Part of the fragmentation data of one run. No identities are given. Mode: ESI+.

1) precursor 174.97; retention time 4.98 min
    55.38, 33
    84.93, 27
    97.96, 58
    100.73, 43
    105.16, 26
    105.29, 35
    106.96, 49
    116.94, 35
    116.97, 39
    120.94, 28
    121.08, 29
    121.95, 48
    122.95, 36
    124.98, 82
    126.52, 35
    132.00, 28
    134.94, 73
    135.97, 31
    138.95, 42
    142.99, 33
    152.95, 42
    156.96, 100
    156.98, 34
    159.97, 31
    164.00, 16
    172.97, 31
    174.97, 73
    175.01, 27

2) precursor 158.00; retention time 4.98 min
    88.96, 60
    97.93, 30
    97.96, 23
    106.96, 86
    107.96, 35
    115.97, 44
    116.46, 40
    120.94, 33
    121.17, 50
    124.98, 100
    133.27, 30
    133.98, 49
    134.61, 42
    134.95, 31
    134.98, 49
    135.93, 36
    138.94, 30
    142.99, 40
    143.99, 50
    148.95, 38
    152.95, 43
    155.97, 31

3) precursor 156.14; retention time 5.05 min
    88.96, 51
    97.96, 68
    106.99, 37
    107.47, 29
    108.96, 44
    116.93, 35
    117.93, 43
    124.97, 46
    133.96, 44
    134.94, 100
    134.96, 33
    142.98, 40
    148.94, 32

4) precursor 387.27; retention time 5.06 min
    103.06, 41
    123.28, 44
    132.83, 55
    151.04, 47
    205.13, 100
    206.14, 32
    241.48, 48
    242.88, 37
    245.05, 25
    245.88, 32
    252.86, 40
    260.91, 28
    282.88, 28
    285.18, 29
    290.90, 32
    300.88, 23
    307.04, 39
    309.24, 32
    310.06, 32
    325.39, 46
    326.86, 31
    341.85, 37
    345.87, 32
    347.85, 41
    352.86, 28
    369.09, 36
    370.88, 32
    385.22, 40

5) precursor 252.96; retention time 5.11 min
    83.22, 28
    112.32, 42
    120.85, 32
    158.93, 46
    168.93, 22
    175.92, 30
    180.92, 24
    184.97, 36
    188.94, 31
    194.45, 38
    195.90, 32
    198.93, 29
    199.92, 22
    200.93, 24
    208.92, 24
    209.45, 36
    212.05, 26
    213.94, 34
    216.93, 39
    216.97, 25
    219.93, 21
    227.10, 22
    229.93, 41
    230.94, 35
    232.94, 22
    234.95, 100
    235.94, 35
    252.96, 42

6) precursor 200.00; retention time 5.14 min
    46.44, 27
    63.63, 32
    93.08, 25
    103.38, 29
    106.99, 27
    110.46, 24
    116.93, 29
    118.96, 34
    120.95, 49
    122.95, 45
    128.65, 23
    134.94, 21
    138.95, 31
    138.96, 45
    139.95, 21
    140.95, 50
    156.96, 100
    157.97, 27
    158.97, 41
    168.93, 32
    173.95, 20
    174.62, 20
    174.97, 65
    175.97, 40
    176.98, 41
    178.97, 19
    192.99, 23
    195.93, 35

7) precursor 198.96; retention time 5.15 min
    47.18, 16
    55.39, 21
    63.03, 22
    73.24, 21
    74.20, 23
    75.40, 22
    105.28, 16
    106.99, 23
    111.42, 15
    116.93, 18
    120.95, 32
    122.95, 47
    131.97, 21
    134.94, 21
    138.96, 46
    139.95, 25
    139.98, 33
    140.96, 12
    142.96, 26
    156.96, 100
    158.97, 42
    166.95, 17
    174.97, 62
    176.37, 13
    176.98, 48
    188.26, 13
    192.98, 12
    194.98, 13

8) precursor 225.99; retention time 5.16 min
    66.21, 34
    68.37, 31
    117.93, 31
    126.99, 48
    130.90, 49
    132.96, 16
    138.96, 94
    140.97, 58
    153.04, 36
    154.98, 46
    156.98, 100
    166.96, 40
    170.96, 43
    173.93, 46
    174.98, 30
    184.98, 34
    205.93, 21

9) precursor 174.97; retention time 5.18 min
    51.58, 29
    113.96, 20
    115.98, 27
    116.47, 4
    116.98, 25
    117.79, 9
    118.97, 21
    120.95, 12
    122.95, 21
    124.97, 36
    128.04, 29
    133.98, 24
    134.94, 42
    138.95, 37
    139.01, 27
    140.42, 5
    148.96, 18
    150.85, 22
    152.95, 19
    154.94, 21
    155.08, 32
    156.96, 100
    158.40, 7
    158.97, 53
    170.96, 14
    172.97, 30
    174.97, 27

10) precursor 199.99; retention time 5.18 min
    65.24, 27
    65.61, 32
    79.79, 39
    92.19, 28
    96.79, 26
    100.94, 34
    117.02, 28
    120.96, 77
    122.95, 61
    138.94, 40
    138.97, 40
    139.96, 39
    140.96, 100
    142.95, 30
    144.44, 30
    148.43, 32
    156.96, 52
    157.97, 28
    158.49, 25
    158.97, 30
    172.09, 34
    174.97, 53
    175.02, 34
    175.98, 44
    176.97, 34
    176.99, 32
    191.95, 29
    192.99, 38

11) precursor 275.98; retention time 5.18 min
    63.45, 46
    70.51, 39
    84.96, 38
    88.96, 49
    91.11, 45
    96.26, 55
    97.96, 67
    122.09, 37
    134.94, 100
    135.93, 59
    136.06, 44
    165.90, 57
    168.78, 56
    168.94, 49
    177.91, 37
    180.92, 51
    194.91, 38
    195.91, 40
    198.93, 89
    198.98, 56
    200.93, 54
    214.93, 41
    215.45, 58
    216.94, 72
    218.95, 38
    222.93, 43
    230.94, 66
    234.95, 89

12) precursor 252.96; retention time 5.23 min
    59.93, 28
    140.92, 24
    150.20, 17
    166.96, 38
    174.78, 20
    178.35, 24
    180.72, 41
    180.92, 21
    181.92, 27
    185.92, 27
    188.91, 38
    194.96, 33
    198.93, 78
    200.93, 24
    208.91, 15
    212.93, 19
    216.92, 27
    216.94, 87
    218.93, 17
    222.94, 24
    229.77, 19
    234.95, 100
    234.98, 31
    235.94, 38
    236.86, 31
    236.93, 21
    236.96, 29
    252.96, 55

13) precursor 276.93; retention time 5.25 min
    64.29, 34
    65.99, 38
    66.25, 29
    71.56, 38
    100.45, 34
    144.93, 34
    161.92, 38
    174.99, 34
    180.92, 38
    198.93, 52
    200.63, 32
    200.93, 48
    203.94, 30
    210.91, 39
    212.91, 41
    213.33, 34
    216.94, 33
    217.93, 43
    224.42, 34
    234.95, 100
    235.95, 43
    237.92, 30
    239.95, 33
    241.44, 38
    248.93, 31
    252.97, 30
    253.41, 41
    270.93, 33

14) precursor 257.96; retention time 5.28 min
    83.89, 37
    124.97, 33
    134.50, 33
    140.91, 33
    142.90, 25
    159.23, 19
    171.77, 36
    180.92, 40
    194.91, 54
    196.93, 25
    198.92, 52
    198.95, 29
    199.91, 37
    199.93, 32
    201.93, 33
    208.93, 29
    213.93, 39
    216.45, 28
    216.92, 37
    216.97, 33
    218.93, 33
    234.95, 100
    236.99, 21
    237.41, 14
    242.95, 33
    248.83, 39
    252.95, 36
    254.95, 52

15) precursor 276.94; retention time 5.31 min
    68.69, 24
    103.95, 20
    109.57, 20
    113.38, 24
    134.95, 42
    148.90, 29
    149.90, 23
    152.96, 23
    156.97, 25
    162.93, 60
    165.90, 26
    180.92, 34
    180.95, 24
    183.91, 30
    186.94, 28
    194.90, 21
    198.93, 58
    201.92, 27
    208.92, 29
    210.34, 29
    216.97, 25
    233.00, 24
    234.95, 100
    235.96, 24
    236.95, 29
    248.93, 23
    252.96, 23
    253.98, 20

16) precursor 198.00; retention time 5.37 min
    48.78, 28
    54.83, 25
    61.80, 38
    88.21, 26
    115.51, 21
    116.93, 50
    120.95, 28
    120.97, 19
    122.95, 24
    123.97, 34
    137.98, 23
    138.95, 73
    139.96, 20
    140.96, 48
    150.96, 24
    156.93, 26
    156.97, 100
    158.97, 25
    162.68, 27
    162.72, 25
    173.20, 27
    174.97, 39
    175.00, 36
    175.97, 24
    176.98, 75
    179.06, 30
    194.99, 23
    196.09, 24

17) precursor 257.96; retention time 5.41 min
    72.21, 29
    100.96, 38
    107.08, 49
    123.99, 33
    125.77, 39
    166.96, 67
    170.94, 35
    186.92, 39
    190.42, 45
    198.92, 100
    199.92, 37
    200.93, 31
    201.92, 54
    206.03, 53
    208.94, 54
    212.92, 96
    216.93, 23
    218.94, 27
    218.96, 42
    230.93, 32
    234.95, 34
    235.95, 28
    236.94, 36
    237.60, 27
    251.60, 26
    252.95, 59
    254.96, 33
    254.99, 37

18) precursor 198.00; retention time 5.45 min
    56.14, 24
    73.30, 24
    75.40, 23
    101.90, 23
    110.57, 25
    115.74, 30
    120.95, 63
    120.97, 24
    122.95, 33
    124.76, 29
    125.53, 32
    128.95, 29
    135.63, 25
    138.96, 91
    139.96, 25
    140.96, 50
    140.98, 35
    146.97, 24
    156.96, 100
    158.97, 70
    159.99, 26
    160.97, 23
    162.94, 26
    163.96, 32
    174.98, 44
    176.98, 79
    192.99, 26
    195.00, 29

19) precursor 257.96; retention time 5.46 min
    101.95, 30
    137.98, 46
    149.67, 59
    158.93, 49
    161.92, 58
    168.61, 44
    170.14, 53
    171.06, 40
    182.95, 57
    188.02, 47
    194.95, 41
    197.04, 19
    198.92, 43
    199.92, 37
    208.93, 39
    216.31, 26
    216.93, 55
    218.94, 67
    231.04, 38
    232.97, 41
    234.94, 100
    236.95, 39
    237.10, 20
    237.94, 41
    252.94, 56
    253.95, 45
    254.96, 53

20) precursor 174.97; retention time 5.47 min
    49.45, 44
    81.43, 37
    106.99, 27
    122.94, 46
    128.70, 24
    134.94, 32
    138.96, 46
    139.96, 57
    140.96, 36
    141.04, 35
    156.96, 100
    157.99, 39
    158.96, 39
    166.89, 33
    170.97, 27
    174.97, 66

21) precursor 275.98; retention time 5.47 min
    45.24, 41
    91.96, 38
    98.30, 43
    116.94, 38
    132.91, 35
    140.96, 31
    157.90, 39
    167.11, 32
    167.93, 30
    168.05, 29
    176.07, 43
    176.91, 32
    178.59, 32
    180.95, 38
    182.93, 34
    198.93, 78
    201.95, 32
    208.04, 43
    208.93, 49
    211.76, 30
    217.94, 38
    234.95, 100
    235.96, 37
    252.96, 34
    252.99, 37
    261.06, 33
    261.92, 35
    269.92, 34

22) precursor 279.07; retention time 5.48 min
    101.17, 18
    116.94, 18
    118.94, 22
    130.75, 17
    133.10, 18
    134.94, 16
    147.97, 18
    151.06, 17
    162.61, 18
    165.07, 20
    167.09, 16
    170.96, 16
    179.45, 20
    180.10, 16
    183.91, 17
    199.93, 17
    203.05, 17
    205.07, 45
    206.07, 17
    209.06, 22
    212.05, 16
    212.91, 16
    217.94, 16
    236.05, 27
    236.95, 18
    236.97, 17
    277.03, 16
    279.06, 100

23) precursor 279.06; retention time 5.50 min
    82.18, 12
    89.23, 11
    116.93, 18
    134.94, 39
    152.06, 27
    165.07, 31
    167.09, 20
    176.06, 32
    177.08, 14
    178.08, 30
    179.08, 16
    194.91, 11
    205.07, 35
    208.05, 19
    212.04, 17
    223.08, 17
    232.93, 11
    233.06, 16
    235.03, 11
    236.04, 23
    237.05, 13
    238.06, 11
    250.06, 16
    251.07, 14
    252.07, 11
    268.03, 11
    276.91, 11
    279.06, 100

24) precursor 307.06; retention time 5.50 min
    151.05, 8
    152.06, 15
    165.07, 14
    167.08, 12
    176.06, 20
    177.07, 15
    178.08, 27
    179.08, 7
    181.06, 8
    189.07, 9
    191.05, 6
    195.08, 10
    205.06, 23
    206.07, 14
    208.05, 8
    209.06, 6
    211.04, 6
    212.04, 7
    223.08, 11
    233.06, 20
    235.04, 8
    236.05, 26
    237.05, 24
    251.07, 10
    265.05, 10
    279.06, 100
    280.06, 19
    281.07, 6

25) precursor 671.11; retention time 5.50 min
    89.45, 23
    207.08, 24
    271.40, 27
    275.72, 27
    279.06, 43
    281.09, 27
    305.08, 26
    307.06, 45
    308.06, 26
    309.04, 24
    311.53, 31
    344.04, 25
    344.54, 29
    346.90, 25
    347.05, 100
    350.99, 27
    353.03, 26
    353.06, 34
    355.55, 26
    381.03, 45
    399.05, 27
    400.06, 24
    409.10, 24
    533.86, 24
    602.10, 24
    623.05, 24
    631.08, 24
    671.36, 25

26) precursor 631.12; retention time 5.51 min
    63.38, 7
    160.73, 6
    163.10, 7
    172.62, 7
    206.08, 8
    225.05, 7
    240.97, 7
    251.07, 14
    265.05, 26
    266.05, 20
    279.06, 100
    280.07, 23
    280.24, 7
    289.05, 13
    292.07, 8
    293.04, 9
    295.06, 8
    307.06, 38
    310.09, 8
    473.10, 7
    483.14, 7
    484.08, 7
    497.10, 9
    502.12, 7
    525.08, 7
    543.11, 9
    553.10, 11
    554.11, 7

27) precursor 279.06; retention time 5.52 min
    47.44, 15
    50.27, 19
    103.63, 16
    113.03, 17
    116.93, 49
    134.94, 22
    146.91, 18
    152.06, 67
    165.07, 31
    166.07, 22
    167.08, 16
    172.02, 15
    176.06, 20
    177.07, 29
    178.07, 53
    179.09, 16
    180.08, 18
    195.41, 17
    205.06, 42
    208.05, 30
    209.06, 15
    211.04, 15
    212.05, 29
    236.04, 29
    251.07, 22
    252.09, 16
    268.04, 15
    279.07, 100

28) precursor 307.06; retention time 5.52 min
    152.06, 25
    153.06, 18
    165.21, 10
    166.08, 10
    176.06, 12
    177.07, 26
    178.08, 23
    179.09, 21
    181.06, 15
    185.96, 10
    189.06, 13
    192.05, 16
    195.08, 18
    205.07, 27
    206.07, 20
    209.06, 12
    211.04, 13
    212.04, 18
    223.07, 12
    233.06, 13
    236.05, 17
    237.05, 12
    251.07, 22
    252.07, 13
    265.04, 15
    278.73, 10
    279.06, 100
    280.07, 40

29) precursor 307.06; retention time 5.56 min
    123.08, 24
    134.94, 31
    152.07, 29
    153.02, 34
    179.06, 22
    190.07, 32
    192.06, 46
    201.05, 31
    205.06, 32
    207.08, 26
    208.04, 37
    212.05, 34
    216.89, 29
    227.88, 27
    230.05, 34
    232.93, 35
    237.06, 44
    237.89, 24
    245.95, 35
    254.92, 26
    261.92, 28
    263.16, 33
    265.04, 23
    266.67, 34
    271.42, 31
    271.86, 34
    279.07, 100
    279.11, 37

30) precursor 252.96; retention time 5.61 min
    95.18, 33
    102.66, 35
    114.75, 32
    115.20, 9
    136.92, 14
    140.92, 23
    146.93, 39
    150.96, 26
    162.92, 16
    169.91, 34
    181.37, 36
    182.55, 35
    196.91, 29
    198.92, 71
    199.91, 25
    200.93, 25
    216.92, 61
    216.94, 28
    218.92, 30
    218.95, 44
    222.91, 48
    234.86, 36
    234.94, 100
    235.94, 39
    236.96, 29
    240.12, 21
    252.95, 56

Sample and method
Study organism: Actinomyces
Mass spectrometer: maXis
Dataset: ICBG Stuffs Upload
